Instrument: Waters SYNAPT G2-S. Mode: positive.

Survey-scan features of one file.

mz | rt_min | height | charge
86.9538 | 0.45 | 1.4e3 | -
182.9904 | 0.48 | 1.5e3 | -
186.9686 | 0.48 | 1.4e3 | -
172.9864 | 0.48 | 1.4e3 | -
398.8977 | 0.52 | 1.9e3 | -
338.9080 | 0.52 | 1.6e3 | -
391.2833 | 0.52 | 1.5e3 | -
421.2323 | 0.54 | 2.1e3 | -
266.8874 | 0.54 | 2.0e3 | -
340.8655 | 0.55 | 2.3e3 | -
437.2357 | 0.57 | 1.7e3 | -
408.8522 | 0.57 | 1.6e3 | -
400.8750 | 0.57 | 1.6e3 | -
470.3316 | 0.57 | 1.5e3 | -
256.9321 | 0.59 | 2.3e3 | -
299.1896 | 0.59 | 2.2e3 | -
286.8848 | 0.59 | 2.0e3 | -
319.1941 | 0.59 | 1.8e3 | -
604.7919 | 0.59 | 1.7e3 | -
459.2732 | 0.60 | 2.2e3 | -
231.2107 | 0.60 | 1.6e3 | -
438.8290 | 0.62 | 2.1e3 | -
369.2302 | 0.62 | 2.0e3 | -
404.8749 | 0.62 | 1.7e3 | -
140.9177 | 0.62 | 1.6e3 | -
283.9085 | 0.62 | 1.5e3 | -
343.2964 | 0.62 | 1.5e3 | -
396.8843 | 0.64 | 2.2e3 | -
141.0716 | 0.64 | 1.7e3 | -
191.1799 | 0.64 | 1.3e3 | -
278.9149 | 0.67 | 2.2e3 | -
265.2529 | 0.67 | 1.7e3 | -
88.9531 | 0.67 | 1.7e3 | -
419.1758 | 0.67 | 1.5e3 | -
420.3181 | 0.67 | 1.5e3 | -
119.0193 | 0.67 | 1.5e3 | -
310.2089 | 0.67 | 1.4e3 | -
95.0089 | 0.67 | 1.4e3 | -
291.1119 | 0.69 | 1.5e3 | -
620.7665 | 0.69 | 1.4e3 | -
109.0245 | 0.69 | 1.2e3 | -
500.8382 | 0.71 | 1.9e3 | -
266.9284 | 0.71 | 1.9e3 | -
481.3651 | 0.71 | 1.8e3 | -
257.1483 | 0.71 | 1.6e3 | -
176.9530 | 0.71 | 1.6e3 | -
465.3916 | 0.71 | 1.5e3 | -
234.8833 | 0.71 | 1.5e3 | -
224.9131 | 0.72 | 2.7e3 | -
131.0860 | 0.72 | 1.7e3 | -
333.1412 | 0.72 | 1.6e3 | -
272.9145 | 0.72 | 1.5e3 | -
311.2553 | 0.72 | 1.5e3 | -
495.3790 | 0.72 | 1.3e3 | -
328.8960 | 0.74 | 2.6e3 | -
467.3493 | 0.74 | 1.8e3 | -
505.3099 | 0.74 | 1.6e3 | -
404.8544 | 0.76 | 2.8e3 | -
502.8450 | 0.76 | 1.6e3 | -
574.7959 | 0.76 | 1.4e3 | -
234.9488 | 0.76 | 1.4e3 | -
202.9636 | 0.76 | 1.4e3 | -
215.1258 | 0.76 | 1.3e3 | -
558.7959 | 0.78 | 2.4e3 | -
229.8938 | 0.78 | 1.9e3 | -
355.2141 | 0.79 | 1.3e3 | -
160.9234 | 0.79 | 1.3e3 | -
318.8624 | 0.83 | 2.3e3 | -
427.2451 | 0.83 | 1.6e3 | -
446.8292 | 0.83 | 1.5e3 | -
302.8545 | 0.83 | 1.5e3 | -
277.1788 | 0.83 | 1.4e3 | -
251.1243 | 0.83 | 1.4e3 | -
227.1258 | 0.85 | 1.6e3 | -
552.8143 | 0.85 | 1.4e3 | -
197.1166 | 0.85 | 1.4e3 | -
193.1219 | 0.85 | 1.2e3 | -
196.9606 | 0.86 | 2.2e3 | -
286.8968 | 0.86 | 2.0e3 | -
168.9911 | 0.86 | 1.9e3 | -
641.5892 | 0.86 | 1.7e3 | -
481.2619 | 0.86 | 1.5e3 | -
500.7979 | 0.86 | 1.4e3 | -
370.3544 | 0.88 | 1.5e3 | -
404.8740 | 0.88 | 1.4e3 | -
239.1272 | 0.88 | 1.3e3 | -
257.1382 | 0.88 | 1.3e3 | -
172.9344 | 0.90 | 1.8e3 | -
381.2536 | 0.90 | 1.7e3 | -
240.2322 | 0.90 | 1.5e3 | -
252.9494 | 0.91 | 2.0e3 | -
318.9036 | 0.91 | 2.0e3 | -
379.1946 | 0.91 | 1.7e3 | -
132.1025 | 0.91 | 1.6e3 | -
368.4248 | 0.91 | 1.6e3 | -
150.9670 | 0.91 | 1.5e3 | -
192.1467 | 0.91 | 1.5e3 | -
546.8025 | 0.91 | 1.4e3 | -
369.1400 | 0.91 | 1.3e3 | -
283.9084 | 0.93 | 2.0e3 | -
